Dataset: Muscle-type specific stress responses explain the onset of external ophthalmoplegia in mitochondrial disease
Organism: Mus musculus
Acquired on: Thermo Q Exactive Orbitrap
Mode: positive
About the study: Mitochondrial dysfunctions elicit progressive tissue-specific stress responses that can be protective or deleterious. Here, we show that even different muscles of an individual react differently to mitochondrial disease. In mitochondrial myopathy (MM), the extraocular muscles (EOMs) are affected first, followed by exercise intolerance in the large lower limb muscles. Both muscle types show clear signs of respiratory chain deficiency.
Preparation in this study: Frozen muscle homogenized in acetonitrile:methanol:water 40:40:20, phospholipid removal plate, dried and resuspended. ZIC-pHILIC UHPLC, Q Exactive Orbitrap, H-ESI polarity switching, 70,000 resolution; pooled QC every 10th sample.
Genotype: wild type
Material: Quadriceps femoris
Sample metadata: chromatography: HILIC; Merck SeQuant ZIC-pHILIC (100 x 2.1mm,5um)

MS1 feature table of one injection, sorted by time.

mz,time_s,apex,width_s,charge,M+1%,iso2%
96.081,486,1.9e5,13,-,-,-
301.143,486,1.9e5,8,-,-,-
288.203,486,1.7e5,16,-,-,-
166.053,486,1.4e5,7,-,-,-
188.097,486,1.0e5,9,-,-,-
168.069,486,9.6e4,20,-,-,-
236.128,486,9.6e4,28,-,-,-
184.064,487,2.3e6,11,1,5,4
244.129,487,1.1e6,15,1,13,-
222.020,487,4.4e5,11,-,-,-
146.118,487,2.5e5,11,-,-,-
260.053,487,1.5e5,22,-,-,-
204.098,487,1.2e5,16,-,-,-
343.163,487,9.6e4,12,-,-,-
73.078,487,9.4e4,5,-,-,-
102.091,488,8.0e5,15,-,-,-
86.909,488,2.2e5,21,-,-,-
212.105,488,2.0e5,27,-,-,-
352.171,488,2.0e5,8,-,-,-
207.098,488,1.4e5,18,-,-,-
293.954,488,1.3e5,13,-,-,-
247.129,488,1.2e5,15,-,-,-
261.145,488,1.2e5,25,-,-,-
300.025,488,1.1e5,13,-,-,-
378.133,490,8.9e5,14,1,15,-
84.081,490,3.8e5,13,-,-,-
233.132,490,3.8e5,11,-,-,-
70.065,490,2.3e5,14,-,-,-
248.124,490,1.8e5,21,-,-,-
286.176,490,1.4e5,28,-,-,-
170.048,490,1.3e5,14,-,-,-
190.013,490,9.4e4,8,-,-,-
216.868,491,1.1e6,62,-,-,-
203.103,491,8.3e5,15,1,9,-
103.050,491,5.1e5,11,-,-,-
330.202,491,3.3e5,16,-,-,-
259.976,491,1.6e5,12,-,-,-
145.097,491,1.4e5,12,-,-,-
252.119,491,1.3e5,11,-,-,-
209.096,491,1.2e5,8,-,-,-
217.082,491,1.0e5,12,-,-,-
152.057,491,9.5e4,12,-,-,-
218.866,492,2.6e5,53,-,-,-
293.161,492,2.4e5,19,-,-,-
311.004,492,1.9e5,9,-,-,-
147.076,492,1.6e5,15,-,-,-
229.138,492,1.1e5,12,-,-,-
235.093,493,7.1e5,11,-,-,-
216.123,493,1.8e5,14,-,-,-
192.123,493,1.3e5,8,-,-,-
82.053,494,1.2e6,7,-,-,-
140.878,494,2.7e5,49,-,-,-
416.089,494,2.6e5,13,-,-,-
300.812,495,2.8e5,39,-,-,-
142.875,495,1.0e5,41,-,-,-
298.814,497,1.1e6,43,-,-,-
215.139,497,5.8e5,12,-,-,-
166.072,497,3.6e5,13,-,-,-
204.028,497,1.4e5,11,-,-,-
454.044,497,1.2e5,14,-,-,-
322.858,497,1.0e5,25,-,-,-
212.105,498,1.2e5,7,-,-,-
59.061,499,9.9e5,63,-,-,-
260.858,499,3.8e5,51,-,-,-
362.812,499,1.0e5,28,-,-,-
70.065,500,8.4e5,5,-,-,-
150.589,500,1.9e5,18,-,-,-
126.103,500,1.4e5,11,-,-,-
203.139,500,1.3e5,11,-,-,-
131.118,500,1.1e5,46,-,-,-
293.063,501,3.7e5,9,-,-,-
246.004,501,1.9e5,12,-,-,-
214.082,501,1.6e5,14,-,-,-
94.934,501,1.5e5,7,-,-,-
134.118,502,3.5e5,15,-,-,-
171.090,502,2.6e5,12,-,-,-
158.087,502,2.3e5,12,-,-,-
95.060,502,1.8e5,83,-,-,-
94.927,502,1.7e5,18,-,-,-
301.971,502,9.1e4,7,-,-,-
232.124,504,1.4e6,15,2,18,-
176.867,504,5.4e5,30,-,-,-
176.864,504,2.9e5,12,-,-,-
398.770,504,1.9e5,21,-,-,-
403.182,504,1.8e5,14,-,-,-
315.166,504,1.8e5,14,-,-,-
224.821,504,1.5e5,29,-,-,-
290.171,504,1.4e5,11,-,-,-
228.232,504,1.2e5,11,-,-,-
272.134,504,9.8e4,9,-,-,-
202.095,504,9.7e4,9,-,-,-
285.156,505,1.0e6,12,-,-,-
212.103,505,5.4e5,12,-,-,-
150.077,505,2.6e5,13,-,-,-
337.127,505,1.8e5,9,-,-,-
193.090,505,1.2e5,6,-,-,-
133.061,505,1.0e5,14,-,-,-
131.082,506,4.6e5,14,-,-,-
354.780,506,3.1e5,28,-,-,-
114.091,506,1.5e5,28,-,-,-
214.101,506,1.5e5,20,-,-,-
117.102,506,1.5e5,24,-,-,-
168.113,506,9.4e4,9,-,-,-
116.038,507,8.0e5,14,-,-,-
375.083,507,1.2e5,12,-,-,-
156.102,507,1.2e5,13,-,-,-
116.065,508,2.1e6,9,-,-,-
262.129,508,1.8e6,12,1,13,-
94.926,508,2.0e5,8,-,-,-
286.159,508,1.4e5,9,-,-,-
231.170,509,9.5e5,12,1,14,-
293.937,509,3.2e5,6,-,-,-
198.923,509,1.7e5,13,-,-,-
140.038,509,1.3e5,9,-,-,-
247.949,511,1.8e6,10,-,-,-
241.130,511,1.3e6,12,1,16,-
231.134,511,9.2e5,7,-,-,-
291.939,511,9.2e5,9,-,-,-
157.097,511,7.6e5,10,-,-,-
191.982,511,5.7e5,8,-,-,-
391.895,511,3.6e5,8,-,-,-
172.170,511,3.5e5,21,-,-,-
127.069,511,2.1e5,6,-,-,-
68.050,511,1.1e5,13,-,-,-
59.073,511,9.2e4,21,-,-,-
189.124,512,1.5e6,9,1,8,-
204.123,512,1.2e6,5,-,-,-
222.113,512,7.0e5,68,-,-,-
327.158,512,5.8e5,13,-,-,-
329.895,512,5.6e5,9,-,-,-
249.947,512,5.3e5,7,-,-,-
94.926,512,3.6e5,7,-,-,-
222.824,512,3.1e5,46,-,-,-
287.135,512,2.8e5,7,-,-,-
212.852,512,2.4e5,16,-,-,-
786.163,512,2.3e5,15,-,-,-
385.861,512,2.2e5,10,-,-,-
591.807,512,2.1e5,8,-,-,-
231.975,512,2.1e5,9,-,-,-
491.851,512,2.0e5,8,-,-,-
154.027,512,1.9e5,12,-,-,-
147.113,512,1.8e5,21,-,-,-
234.846,512,1.8e5,19,-,-,-
331.893,512,1.6e5,8,-,-,-
116.067,513,2.1e6,13,-,-,-
305.093,513,6.7e5,12,-,-,-
150.113,513,2.6e5,15,-,-,-
227.079,513,2.3e5,9,-,-,-
71.062,513,1.2e5,7,-,-,-
208.064,514,2.2e5,10,-,-,-
529.807,514,1.1e5,9,-,-,-
72.081,515,5.5e5,5,-,-,-
429.851,515,2.1e5,10,-,-,-
218.103,515,1.3e5,19,-,-,-
234.866,515,1.1e5,9,-,-,-
260.161,516,1.4e6,10,1,16,-
116.107,516,3.9e5,7,-,-,-
298.117,516,3.7e5,9,-,-,-
198.089,516,2.9e5,12,-,-,-
306.264,516,1.3e5,10,-,-,-
190.144,518,1.3e6,12,-,-,-
243.109,518,3.3e5,10,-,-,-
142.086,518,2.7e5,12,-,-,-
243.981,518,2.7e5,13,-,-,-
191.032,518,1.3e5,5,-,-,-
255.063,518,1.1e5,6,-,-,-
114.055,518,1.1e5,13,-,-,-
232.162,518,9.3e4,10,-,-,-
245.186,519,2.8e5,12,-,-,-
176.814,519,2.0e5,9,-,-,-
398.770,519,2.0e5,13,-,-,-
233.845,519,1.9e5,15,-,-,-
152.057,519,1.7e5,8,-,-,-
158.843,519,1.7e5,7,-,-,-
131.118,519,1.5e5,7,-,-,-
94.905,519,1.0e5,21,-,-,-
59.061,520,1.0e6,10,-,-,-
638.701,521,1.4e6,30,-,-,-
229.143,521,1.4e6,13,-,-,-
229.145,521,1.2e6,9,-,-,-
231.161,521,9.8e5,14,-,-,-
229.170,521,3.7e5,8,-,-,-
284.099,521,3.3e5,12,-,-,-
277.095,521,3.0e5,16,-,-,-
229.136,521,2.5e5,12,-,-,-
84.064,521,2.4e5,41,-,-,-
267.110,521,1.4e5,13,-,-,-
223.116,521,1.3e5,7,-,-,-
370.754,522,2.2e6,30,-,-,-
146.081,522,1.4e6,9,-,-,-
230.152,522,1.1e6,13,-,-,-
313.151,522,1.0e6,8,1,13,-
372.752,522,9.5e5,30,-,-,-
72.081,522,7.3e5,17,-,-,-
176.884,522,7.0e5,9,-,-,-
588.110,522,4.8e5,9,-,-,-
247.165,522,3.8e5,10,-,-,-
132.077,522,3.8e5,20,-,-,-
322.055,522,3.3e5,12,-,-,-
57.288,522,2.2e5,16,-,-,-
